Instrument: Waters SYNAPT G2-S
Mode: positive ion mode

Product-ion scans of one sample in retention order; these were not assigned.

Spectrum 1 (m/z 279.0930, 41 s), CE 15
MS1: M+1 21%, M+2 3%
110.0735	20
124.0901	62
129.0674	49
133.0950	21
136.1003	20
141.0701	25
147.0354	30
150.8696	29
166.1235	24
171.0341	162
171.0411	29
173.0508	162
174.0540	139
183.0376	108
191.0017	31
192.0014	24
193.0648	26
193.1713	29
194.9725	20
201.0463	999
202.0491	94
207.0976	29
248.9864	105
249.8530	20
249.9872	21
250.9641	28
260.2089	25
265.0233	80
267.0002	50
271.9542	22
279.0916	602

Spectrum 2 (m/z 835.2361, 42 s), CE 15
114.8899	85
148.0683	186
207.0312	337
209.0250	164
221.0848	446
222.0857	164
223.0785	190
225.0412	135
266.9994	359
268.9976	138
281.0537	819
282.0476	172
282.0546	387
283.0482	758
284.0504	109
285.0526	163
326.9666	138
326.9743	221
327.1949	125
328.9649	99
341.0165	233
342.0070	100
342.0173	216
343.0055	112
343.0156	403
355.0689	999
356.0680	753
357.0639	339
357.0698	154
358.0648	203
417.0326	190
428.1174	92
431.0768	114
561.4880	119
676.8772	96
835.2249	98

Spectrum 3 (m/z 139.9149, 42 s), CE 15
137.9813	999

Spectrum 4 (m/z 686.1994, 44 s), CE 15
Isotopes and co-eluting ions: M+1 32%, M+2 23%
112.8962	145
147.0654	611
207.0351	339
208.0347	258
209.0283	323
209.0325	125
221.0800	138
221.0875	525
222.0844	171
222.0910	132
223.0822	461
266.9975	146
267.0024	327
267.9973	281
281.0486	201
282.0456	195
282.0575	136
324.9849	265
326.9847	141
341.0203	919
342.0143	641
342.0221	550
343.0150	999
344.0150	191
345.0118	175
355.0706	327
356.0688	232
357.0621	135
357.0723	231
385.0786	256
402.9850	182
429.0898	185
430.0914	406
431.0848	340
431.0947	164
686.2014	287

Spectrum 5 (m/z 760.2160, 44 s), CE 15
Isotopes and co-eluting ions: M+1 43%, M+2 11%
112.8957	47
134.9477	64
147.0653	284
148.0667	72
149.0450	140
207.0326	120
208.0332	58
209.0287	98
221.0818	232
222.0850	111
223.0800	63
266.9931	49
266.9999	85
269.0004	74
281.0509	999
282.0512	576
283.0474	398
284.0435	68
326.9645	210
327.9660	105
328.9611	67
341.0173	305
342.0195	270
343.0156	350
345.0056	48
355.0693	113
357.0742	48
401.9759	48
415.0346	166
416.0370	109
417.0357	52
429.0882	106
430.0919	122
432.0874	48
505.1037	84
760.2159	103

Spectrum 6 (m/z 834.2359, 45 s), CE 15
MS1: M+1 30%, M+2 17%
147.0666	130
207.0331	159
209.0253	75
221.0851	469
222.0818	80
223.0806	167
266.9999	241
267.9984	213
268.9932	77
269.0009	149
281.0507	999
282.0509	403
283.0524	289
326.9796	70
341.0121	123
341.0227	118
342.0190	141
343.0103	69
343.0169	109
355.0694	781
355.0781	118
356.0637	208
356.0713	507
357.0651	382
357.0752	246
358.0646	115
400.9776	78
401.9809	126
401.9908	78
415.0353	105
416.0387	124
417.0351	82
430.0892	62
505.1054	86
563.5042	80
834.2368	290

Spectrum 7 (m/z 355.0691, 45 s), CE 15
122.0433	290
136.1117	143
137.1041	122
163.1210	105
176.1158	366
178.9631	116
180.9662	164
189.1045	130
196.9783	215
198.1248	97
200.1957	105
206.9946	122
208.0317	97
216.9270	135
225.0096	151
248.2380	109
250.9642	156
250.9745	156
251.9737	173
252.9624	223
267.0004	999
268.0034	409
268.9754	290
268.9893	202
268.9993	414
269.1400	130
285.0073	166
285.0140	106
294.2793	105
296.9395	160
324.9854	230
325.1725	114
326.9622	183
339.1863	324
340.1899	117
342.1921	206

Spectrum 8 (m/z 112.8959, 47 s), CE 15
101.9431	144
102.5789	182
104.0473	221
104.4738	259
106.3426	999
106.4444	199
109.7241	173
110.4977	394
110.8009	288

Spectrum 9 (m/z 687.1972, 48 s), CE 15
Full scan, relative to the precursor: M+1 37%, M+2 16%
112.8978	349
147.0630	259
149.0468	226
149.0598	248
149.0646	155
207.0292	365
207.0379	191
209.0301	469
221.0830	292
222.0841	383
223.0862	448
240.8003	629
265.0216	238
266.9983	438
267.9992	194
268.9959	436
281.0488	571
283.0493	307
324.9852	308
341.0168	999
342.0160	849
343.0143	849
344.0140	543
357.0597	258
358.0742	241
361.0270	174
401.9805	252
402.9783	203
414.8300	174
430.0946	196
431.0836	850
431.0930	315
432.0911	302
433.0832	225
687.1890	159
687.2039	372

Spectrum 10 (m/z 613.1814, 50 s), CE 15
147.0624	486
148.0651	305
209.0316	199
221.0857	928
222.0822	268
222.0948	199
223.0793	154
223.0859	182
224.0851	223
228.2043	175
265.0175	292
266.9938	230
266.9998	351
267.9982	256
268.0039	494
268.9971	728
269.9974	171
281.0442	151
281.0509	464
283.0454	500
285.0040	136
285.0407	362
326.0593	146
329.9805	219
355.0703	583
356.0718	739
357.0668	999
357.0792	274
358.0632	389
358.0716	140
359.0694	223
396.0894	138
402.9823	824
403.9807	138
532.0396	203
574.4912	138

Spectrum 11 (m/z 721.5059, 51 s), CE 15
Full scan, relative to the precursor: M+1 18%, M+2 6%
112.8946	439
139.9149	390
209.0129	414
226.1830	999
227.2018	280
237.1311	317
287.0065	341
288.8533	402
313.2690	231
338.3351	439
338.6922	231
380.1071	366
380.2178	280
381.7893	231
389.9314	378
393.3614	329
398.6712	877
415.0353	256
430.1561	317
441.6687	268
465.3798	256
472.8540	268
488.8693	329
497.1681	231
501.0012	414
509.2616	244
528.9402	317
547.3242	353
559.3057	292
579.5211	256
611.9434	244
650.6524	256
664.5622	280
715.1019	378
721.4993	866
721.5123	277

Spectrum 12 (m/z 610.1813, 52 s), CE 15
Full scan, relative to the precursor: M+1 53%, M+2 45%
147.0670	215
149.0457	142
167.0552	31
207.0311	71
221.0841	458
222.0828	76
222.0873	110
223.0844	79
241.8493	191
247.9255	28
250.9699	63
265.0177	112
266.9997	680
267.9993	244
268.9945	96
281.0500	445
282.0528	72
283.0463	62
285.0069	74
300.0666	41
326.9661	96
327.9640	44
328.9599	41
355.0692	999
355.7854	29
356.0686	502
357.0625	67
357.0702	156
357.0783	33
400.9828	363
401.9827	104
402.9729	34
402.9824	100
403.9780	32
415.0331	86
610.1838	46

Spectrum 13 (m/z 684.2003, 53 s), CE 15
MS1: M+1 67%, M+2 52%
147.0654	185
148.0656	27
149.0440	30
151.0424	25
207.0323	246
208.0350	39
209.0324	33
221.0840	285
222.0854	111
226.0497	29
266.9989	205
267.9951	35
281.0513	291
282.0510	44
283.0471	29
324.9826	50
324.9921	51
326.9657	27
326.9814	26
341.0171	999
342.0178	225
343.0154	145
344.0162	42
355.0683	410
356.0689	96
357.0634	36
357.0726	45
359.0291	73
400.9834	133
402.9794	33
429.0874	389
430.0886	156
431.0816	48
431.0914	59
432.0884	28
684.1992	107

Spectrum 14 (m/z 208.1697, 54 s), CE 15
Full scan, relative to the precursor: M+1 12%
108.0820	56
110.0819	23
119.0831	19
123.0695	60
136.0766	21
137.0829	41
145.0413	19
146.0570	18
148.0736	31
151.1006	37
162.0896	65
162.0954	66
165.1145	59
166.1579	34
167.9763	21
168.1492	24
169.1342	18
176.1087	125
177.1102	53
177.1173	81
178.1158	48
178.1228	187
179.1171	17
179.1264	35
191.0929	22
192.1343	166
192.1396	606
193.1232	25
193.1463	580
193.1719	24
194.1389	52
194.1507	55
194.1765	38
195.0864	29
203.9376	34
208.1704	999

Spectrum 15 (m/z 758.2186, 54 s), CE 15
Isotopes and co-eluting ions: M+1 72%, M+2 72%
147.0657	264
148.0665	45
149.0455	88
207.0313	166
221.0846	382
222.0824	46
222.0886	46
265.0197	50
266.9939	47
267.0018	64
267.9972	58
281.0507	999
282.0494	249
283.0466	137
299.0590	54
324.9893	36
326.9626	93
326.9704	113
327.9660	34
341.0165	470
342.0143	68
342.0226	62
343.0129	36
355.0715	158
356.0642	45
415.0368	249
416.0351	36
417.0348	89
429.0790	47
429.0867	96
430.0862	45
431.0785	37
475.0012	39
503.1075	87
504.1056	52
758.2256	78

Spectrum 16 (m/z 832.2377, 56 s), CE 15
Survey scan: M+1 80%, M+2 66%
112.8951	35
147.0651	201
147.0695	48
149.0442	57
200.9885	39
207.0292	46
207.0339	140
221.0836	516
222.0866	90
223.0786	33
266.9991	237
268.0003	50
268.9965	36
281.0440	162
281.0516	537
282.0507	133
283.0498	66
326.9651	100
341.0093	31
341.0184	118
342.0223	40
343.0096	37
355.0694	999
356.0671	240
357.0636	82
357.0754	42
358.0646	50
400.9800	67
402.9771	30
415.0365	136
416.0396	42
417.0312	37
429.0797	31
429.0896	40
503.1006	30
832.2395	87

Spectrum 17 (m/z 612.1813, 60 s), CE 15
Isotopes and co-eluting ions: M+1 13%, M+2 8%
112.8964	126
147.0657	352
147.0691	147
148.0643	163
149.0457	158
207.0354	104
208.0336	93
221.0844	496
222.0815	165
222.0894	120
223.0808	136
242.0566	104
266.9933	247
267.0006	936
267.9961	400
268.9917	229
269.0002	246
281.0492	595
281.0595	151
282.0529	205
283.0472	200
283.0547	119
285.0067	90
326.9679	124
327.9639	142
355.0688	881
356.0718	594
357.0668	999
358.0697	118
385.9495	101
401.9840	160
402.9846	256
473.3173	110
474.4688	92
503.7011	92
612.1821	176

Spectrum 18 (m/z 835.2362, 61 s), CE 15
120.0199	999
147.0656	384
148.0675	141
221.0802	195
221.0856	616
222.0800	135
222.0884	397
223.0837	335
227.2902	160
246.7752	232
266.9991	454
267.9987	147
268.9949	241
281.0515	831
282.0506	421
283.0492	273
284.0521	118
284.3253	95
285.0445	104
299.2536	100
327.9681	128
328.9598	95
341.0120	311
342.0153	135
355.0709	888
356.0645	293
356.0754	365
357.0696	336
358.0683	174
361.0269	95
372.6578	100
400.9851	102
407.1637	95
417.0260	144
576.5034	106
835.2369	156

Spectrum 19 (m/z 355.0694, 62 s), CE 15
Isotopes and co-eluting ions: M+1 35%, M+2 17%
112.8953	127
114.8922	243
123.0797	195
125.0327	128
160.9059	128
178.9597	262
182.1707	140
191.0005	146
192.8771	128
192.9790	197
207.1677	231
207.9983	195
222.9353	286
222.9421	128
238.9689	231
250.1042	164
250.9665	986
251.9654	177
256.9685	146
266.9945	886
267.0026	999
267.9996	505
268.9898	251
268.9966	303
270.0237	177
277.7044	170
280.1612	158
285.1902	128
296.9554	207
298.2936	170
326.9647	524
330.6558	128
339.1793	195
340.1878	177
341.0203	335
355.0717	341

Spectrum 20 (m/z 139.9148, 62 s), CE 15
108.0423	859
123.9118	390
128.0624	501
129.0548	999

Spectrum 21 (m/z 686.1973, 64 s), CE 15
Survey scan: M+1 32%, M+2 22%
112.8978	142
147.0646	317
149.0474	153
207.0327	388
207.0371	107
208.0315	207
221.0847	500
267.0013	180
268.0006	116
281.0514	290
282.0494	229
282.0551	112
283.0472	164
305.3020	85
324.9892	104
325.9870	103
341.0155	999
342.0164	844
343.0132	570
343.0227	140
355.0721	223
356.0717	307
357.0671	238
400.9759	132
401.9850	85
429.0826	146
429.0932	161
430.0844	298
430.0948	166
431.0818	140
431.0886	355
432.0787	92
432.0886	104
433.0901	167
686.1904	110
686.2045	140

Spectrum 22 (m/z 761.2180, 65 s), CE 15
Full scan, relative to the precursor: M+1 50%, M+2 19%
113.9641	81
114.8927	94
147.0622	75
147.0682	166
148.0652	128
149.0427	117
149.0632	63
207.0329	123
208.0305	81
221.0831	340
222.0811	133
223.0794	140
266.9992	171
268.9989	107
281.0535	999
282.0505	700
283.0478	365
284.0487	114
326.9619	169
326.9871	76
327.9644	92
341.0176	269
342.0221	84
343.0151	416
355.0734	139
356.0758	112
357.0828	63
361.0253	70
404.1538	84
416.0370	101
417.0349	85
430.0818	152
430.0927	70
504.1016	64
505.0958	131
592.4633	85

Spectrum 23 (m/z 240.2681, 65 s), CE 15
103.0527	99
125.0991	171
137.1159	125
138.9550	99
140.9690	125
143.0594	112
147.0779	111
158.9768	149
160.9798	112
161.0712	230
166.1038	210
176.0616	145
183.1150	99
184.0276	99
184.1374	237
186.1047	237
186.1286	118
191.0024	197
195.1127	145
196.1740	105
197.9698	151
228.8193	999
232.8263	158

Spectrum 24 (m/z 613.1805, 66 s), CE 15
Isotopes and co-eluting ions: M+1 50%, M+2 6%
112.8950	255
114.0925	118
144.8785	999
147.0647	412
148.0661	129
207.0332	97
209.0333	129
221.0809	158
221.0862	468
222.0860	305
223.0800	372
245.0497	891
253.9621	124
256.2334	113
267.0025	711
267.9966	424
268.0089	135
268.9961	730
281.0493	360
282.0526	507
283.0475	524
283.2645	105
285.0436	189
286.0104	158
328.9603	107
355.0633	105
355.0722	118
356.0677	567
357.0612	233
357.0711	508
358.0717	371
359.0670	124
403.9830	171
411.3418	97
417.0294	116
553.1274	129

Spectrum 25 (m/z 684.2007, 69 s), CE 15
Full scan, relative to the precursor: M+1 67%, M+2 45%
112.8961	32
147.0658	187
148.0666	40
207.0324	385
208.0304	41
208.0370	39
209.0121	32
221.0845	414
222.0839	55
223.0772	32
225.0417	37
266.9985	284
281.0476	166
281.0538	138
282.0486	34
282.0588	52
283.0434	43
285.0085	37
324.9814	46
324.9893	119
325.9913	60
341.0182	999
342.0170	255
343.0154	143
355.0699	319
356.0682	112
357.0689	50
359.0240	35
359.0337	50
400.9805	107
401.9824	48
429.0813	146
429.0899	367
430.0878	234
431.0813	141
684.2012	170

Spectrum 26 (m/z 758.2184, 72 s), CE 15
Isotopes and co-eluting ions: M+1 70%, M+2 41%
114.8925	38
147.0647	276
207.0318	203
208.0327	56
221.0832	271
222.0849	45
265.0200	46
266.9991	151
281.0444	260
281.0506	999
282.0496	262
282.0590	47
283.0526	190
284.0533	38
299.0612	57
326.9660	128
327.9651	106
341.0168	426
341.0233	132
342.0113	42
342.0180	65
342.0253	44
343.0097	70
355.0685	224
357.0703	43
415.0345	210
415.0422	55
416.0428	64
429.0842	141
429.0950	64
430.0908	66
503.1055	188
504.1056	70
505.1023	66
758.2110	54
758.2231	184

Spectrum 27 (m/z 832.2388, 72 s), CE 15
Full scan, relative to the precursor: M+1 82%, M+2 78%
147.0652	106
148.0645	39
149.0457	44
207.0323	130
221.0846	639
222.0811	65
223.0794	61
266.9989	364
268.0000	30
268.9970	44
269.0046	32
281.0509	751
282.0531	156
283.0514	70
326.9662	103
341.0147	283
355.0691	999
356.0636	96
356.0727	177
357.0587	62
357.0694	164
400.9785	47
400.9866	45
401.9848	33
415.0328	49
415.0408	35
416.0307	58
417.0276	70
429.0782	69
429.0941	39
432.0894	34
504.1108	33
505.1064	33
561.4825	32
832.2303	102
832.2469	75

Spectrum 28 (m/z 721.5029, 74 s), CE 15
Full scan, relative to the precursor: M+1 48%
102.0920	59
111.0787	50
112.8950	56
114.8923	44
134.0932	46
143.8405	46
145.0466	34
203.1090	46
213.8446	36
283.2566	99
283.2646	82
340.3146	53
340.3226	127
341.3285	38
361.2702	36
383.1373	47
386.9073	46
433.9857	78
436.3941	42
446.2136	37
454.3755	54
471.1231	40
489.1550	44
499.1470	39
513.3743	47
522.0815	57
551.3327	59
590.0788	39
607.3860	44
623.5110	42
643.3127	61
645.2578	48
666.5897	38
673.9286	49
706.7129	38
721.5021	999

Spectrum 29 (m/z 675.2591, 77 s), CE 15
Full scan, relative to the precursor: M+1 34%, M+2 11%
114.8922	13
192.1417	6
198.1746	13
224.1623	6
283.0769	8
303.3422	8
307.1110	7
324.1940	6
337.0228	11
364.2717	8
392.8685	9
393.0805	9
406.2906	5
414.4155	5
422.3955	8
458.0916	6
469.1128	8
499.1517	11
503.2535	7
514.1024	6
514.1441	7
525.1723	11
525.4232	6
566.1757	5
581.2330	22
581.2489	22
595.2171	7
612.5543	11
615.7357	5
633.6556	6
637.2958	24
637.3109	28
637.6073	6
644.4011	7
656.2612	6
675.2575	999

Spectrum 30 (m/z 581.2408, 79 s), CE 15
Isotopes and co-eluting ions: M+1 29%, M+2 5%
106.0723	116
112.8972	95
138.0937	121
141.0672	98
142.0758	100
147.1195	237
159.0814	124
197.1347	129
239.0466	140
255.2275	137
282.2391	90
296.1968	127
302.8179	100
321.1180	119
326.3357	142
336.1538	121
337.0231	506
357.0993	90
393.0861	437
399.0952	92
413.0560	200
415.2480	121
443.3079	145
445.4664	103
447.2942	145
469.1106	257
469.1227	222
470.1093	98
525.1752	999
526.1730	211
526.1878	353
533.8320	103
547.3702	92
566.4304	98
578.2679	95
581.2381	694

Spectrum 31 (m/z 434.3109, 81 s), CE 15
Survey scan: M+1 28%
106.9750	155
121.1319	999
125.1373	299
223.1317	149
225.1535	153
234.1353	178
247.1007	190
247.1391	161
254.2523	195
256.9618	166
275.1610	144
283.3271	224
296.2898	149
302.9121	149
303.9477	161
327.0766	178
337.1573	184
345.0603	264
345.9895	224
351.1299	310
353.1291	184
355.2865	206
357.2385	500
357.2831	218
374.2905	270
376.2598	253
378.2003	155
385.9589	230
386.1042	327
398.2181	166
400.9913	150
402.9740	145
402.9859	236
419.2926	161
420.1971	171
434.3119	712

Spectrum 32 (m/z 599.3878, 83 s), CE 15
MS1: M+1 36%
133.0857	106
145.0519	156
159.0707	131
168.0994	111
171.0961	98
176.8748	94
184.1658	110
184.9437	102
207.1022	201
213.8448	123
216.1226	242
217.1291	106
241.9939	168
257.9811	115
275.9410	127
288.7786	94
298.1967	139
310.3797	102
313.9233	98
314.1167	94
318.9874	156
325.7458	94
336.3289	94
338.7160	119
344.0459	119
347.6763	123
411.2779	168
420.6586	131
484.1710	119
521.1531	98
524.4562	115
525.1714	94
527.2310	94
581.2564	168
582.4669	160
599.3857	999

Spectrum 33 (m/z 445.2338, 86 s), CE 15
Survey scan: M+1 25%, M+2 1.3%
112.8936	213
112.8978	573
125.0949	207
130.0276	336
136.0432	422
145.0481	276
147.0623	255
147.0670	999
149.0464	276
161.1147	207
163.0614	198
175.1239	216
190.9960	216
203.1755	224
209.0090	181
215.0864	224
253.1951	267
258.8701	233
289.7044	250
297.2802	687
299.0914	241
304.1173	224
310.2363	198
312.1027	371
324.9895	250
336.0346	190
339.6868	293
341.0174	390
341.0256	411
355.2087	198
357.0173	216
359.8965	216
366.1425	293
411.1908	629
429.3813	259
445.2294	190

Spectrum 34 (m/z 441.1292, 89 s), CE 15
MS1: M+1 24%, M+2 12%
112.8938	329
112.9085	359
119.9590	344
141.8257	420
151.1133	252
160.8202	252
169.9855	359
170.2005	336
189.8057	413
214.1364	245
221.2749	268
236.9406	237
244.0841	252
247.8694	290
266.3080	252
279.7265	237
283.1469	268
291.3363	321
298.2340	275
303.8693	283
311.2903	397
315.9365	268
341.3155	497
346.3304	260
367.1363	390
368.7326	245
380.8742	290
395.9144	283
396.2515	336
397.4557	245
400.1558	397
423.1341	313
432.0444	245
432.9875	321
437.2010	245
441.1247	999

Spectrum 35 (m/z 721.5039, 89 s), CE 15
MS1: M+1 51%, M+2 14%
102.0920	134
112.8963	253
114.8947	97
116.9066	113
152.8774	66
199.1765	62
199.8154	101
262.7113	53
291.2319	58
308.8983	74
340.3149	68
340.8610	999
353.0938	70
361.7088	62
367.1072	64
369.1298	88
390.2605	66
401.1367	72
403.2317	56
415.0345	55
428.4366	76
473.2039	84
537.2446	70
578.5311	125
624.2123	171
626.5460	78
634.5419	60
640.5062	66
648.0797	68
649.2819	70
667.1873	66
676.0033	60
677.4418	93
686.3533	68
696.3693	62
721.4975	124

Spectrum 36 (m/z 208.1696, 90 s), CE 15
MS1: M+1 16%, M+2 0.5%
102.0288	519
105.0400	24
107.0880	20
108.0446	21
122.0586	27
123.0607	22
129.0747	23
136.0730	58
146.0603	31
148.0751	83
149.0810	23
149.0866	24
149.1259	22
162.0922	357
163.0988	33
164.1013	19
165.0746	21
165.1140	53
166.0785	28
166.1180	28
176.1076	209
177.1081	20
177.1139	137
178.1189	183
178.1241	218
178.1301	37
179.1254	61
180.0770	25
190.1215	32
191.9035	23
192.1384	722
193.1384	74
193.1454	549
193.1692	149
194.1500	115
208.1692	999

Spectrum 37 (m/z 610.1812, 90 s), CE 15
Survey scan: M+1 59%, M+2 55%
147.0649	268
147.0696	69
149.0454	73
150.0456	32
207.0330	146
221.0844	407
222.0860	141
223.0815	47
248.9879	38
250.9649	35
265.0246	37
266.9977	807
267.9977	145
268.9839	34
268.9971	89
281.0508	604
282.0515	102
283.0451	34
283.0503	82
284.0483	39
285.0109	41
326.9648	100
328.9615	39
341.0137	48
355.0699	999
356.0698	254
356.0787	85
357.0694	247
358.0766	40
384.9487	60
400.9801	60
400.9870	186
401.9818	105
402.9801	55
415.0321	95
415.0451	41

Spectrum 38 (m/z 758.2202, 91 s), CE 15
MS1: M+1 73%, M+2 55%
112.8937	35
147.0653	152
149.0452	52
207.0325	221
208.0299	24
208.0356	35
221.0855	344
222.0848	27
265.0162	29
266.9985	184
267.9997	24
281.0509	999
282.0491	183
283.0485	137
299.0640	39
324.9830	45
326.9647	205
327.9651	24
328.9613	26
341.0163	389
342.0138	133
343.0147	80
355.0703	187
356.0682	48
357.0711	44
400.9845	38
415.0349	114
416.0353	78
417.0297	46
429.0870	110
430.0907	56
431.0858	53
503.1087	114
504.1038	82
758.2158	123
758.2310	45

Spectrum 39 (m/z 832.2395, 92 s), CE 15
112.8954	76
147.0659	197
149.0462	47
207.0320	168
208.0330	54
221.0840	430
222.0861	75
223.0801	86
267.0002	304
267.9981	64
268.9919	34
281.0520	926
282.0506	146
283.0441	37
299.0609	69
324.9832	57
326.9637	188
327.9613	34
328.9679	51
341.0185	399
342.0151	66
342.0249	75
343.0148	104
355.0685	999
356.0703	348
357.0688	185
358.0695	41
400.9838	105
401.9799	42
415.0285	51
417.0321	68
429.0833	37
430.0904	43
717.6880	32
832.2326	65
832.2474	37

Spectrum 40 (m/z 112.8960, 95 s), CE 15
107.4055	516
107.6379	999
